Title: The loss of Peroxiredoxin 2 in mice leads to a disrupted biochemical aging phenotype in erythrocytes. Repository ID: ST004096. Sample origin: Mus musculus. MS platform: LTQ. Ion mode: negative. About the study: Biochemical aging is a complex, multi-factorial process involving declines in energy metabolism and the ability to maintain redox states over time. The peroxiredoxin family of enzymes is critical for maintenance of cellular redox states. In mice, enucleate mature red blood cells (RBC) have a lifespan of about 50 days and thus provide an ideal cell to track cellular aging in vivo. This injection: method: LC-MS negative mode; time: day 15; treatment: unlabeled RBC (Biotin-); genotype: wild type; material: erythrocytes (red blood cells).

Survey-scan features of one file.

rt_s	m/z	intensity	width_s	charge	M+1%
307	194.2	3.6e4	2	1	22
307	106.3	2.8e4	17	-	-
307	353.3	1.9e4	2	-	-
308	149.2	4.5e4	2	-	-
308	249.2	1.7e5	2	1	22
308	310.9	1.2e5	2	1	20
308	310.3	5.1e4	2	-	-
308	263.2	2.4e4	2	1	27
308	301.0	2.1e4	3	1	28
308	362.3	1.6e4	2	-	-
309	742.2	6.4e4	2	1	37
309	370.8	2.1e4	2	-	-
310	362.8	3.4e4	2	1	34
310	317.2	3.0e5	2	-	-
310	367.3	5.4e4	3	1	23
311	290.2	1.6e4	1	-	-
312	402.1	2.4e4	3	-	-
312	463.7	1.7e4	4	1	32
312	222.3	2.7e4	2	-	-
313	381.3	2.4e5	2	1	25
313	199.2	3.4e5	2	1	15
313	330.6	2.8e4	3	-	-
313	367.3	2.2e4	2	-	-
314	646.1	1.6e5	2	1	38
314	632.1	2.9e4	2	1	35
314	359.2	2.2e4	2	-	-
315	456.4	4.1e5	2	1	17
315	412.9	7.1e4	2	1	26
315	395.3	3.4e4	4	-	-
315	453.3	2.4e4	2	-	-
315	474.4	2.2e4	2	-	-
315	412.3	2.0e4	5	-	-
316	403.3	3.1e4	2	-	-
316	357.0	2.8e4	2	-	-
316	455.3	2.5e4	3	-	-
316	397.3	2.5e4	2	-	-
316	326.4	2.2e4	2	-	-
316	417.2	2.0e4	3	-	-
316	444.4	1.6e4	2	-	-
316	297.2	9.3e4	3	1	19
316	296.3	6.5e4	1	-	-
316	250.4	3.0e4	3	-	-
316	265.2	3.0e4	2	-	-
316	175.1	2.2e4	4	-	-
316	357.9	1.8e4	3	-	-
316	396.4	1.7e4	3	-	-
316	371.1	1.7e4	4	-	-
316	366.3	1.6e4	3	-	-
316	238.3	1.9e4	3	-	-
317	225.2	3.3e4	3	1	25
317	273.1	2.2e4	3	-	-
317	561.4	1.9e4	4	1	58
317	213.2	3.8e7	2	1	13
317	426.9	2.2e6	2	1	26
317	258.9	5.0e5	2	1	13
317	426.1	3.9e5	3	-	-
317	818.2	4.2e4	16	1	45
317	151.2	4.2e4	13	-	-
317	831.8	3.7e4	4	1	70
317	378.0	3.2e4	3	-	-
317	404.5	2.9e4	2	1	40
317	282.6	2.9e4	3	-	-
317	313.4	2.8e4	2	-	-
317	449.4	2.6e4	2	1	34
317	833.6	2.6e4	2	1	48
317	288.9	2.6e4	2	-	-
317	144.1	2.4e4	2	-	-
317	496.1	2.4e4	1	1	36
317	267.2	2.1e4	2	-	-
317	881.6	2.0e4	3	-	-
317	970.7	2.0e4	1	-	-
317	792.6	1.6e4	5	-	-
317	545.2	1.6e4	2	-	-
318	310.4	7.5e4	3	-	-
318	328.3	3.9e4	2	-	-
318	338.1	2.3e4	3	-	-
318	338.8	1.8e5	2	1	19
318	277.2	1.6e5	3	1	26
318	299.3	8.4e4	2	-	-
318	274.0	2.2e4	2	-	-
318	439.3	1.8e4	3	-	-
318	399.1	4.9e4	2	-	-
318	460.7	3.6e4	3	1	17
318	175.1	2.5e4	20	-	-
319	409.4	6.5e4	3	1	30
319	359.3	5.5e4	2	1	27
319	275.2	1.9e4	4	-	-
319	388.6	1.7e4	4	-	-
319	309.3	1.7e4	5	-	-
319	311.2	1.7e5	2	1	22
319	385.1	1.1e5	2	1	24
319	372.8	7.5e4	1	-	-
319	383.2	2.1e4	3	-	-
320	324.4	3.1e4	3	-	-
320	239.3	3.3e4	3	-	-
320	421.3	8.8e4	1	-	-
320	298.6	3.7e4	2	-	-
320	321.4	3.5e4	2	-	-
320	372.5	2.2e4	2	-	-
321	254.4	1.4e7	1	1	13
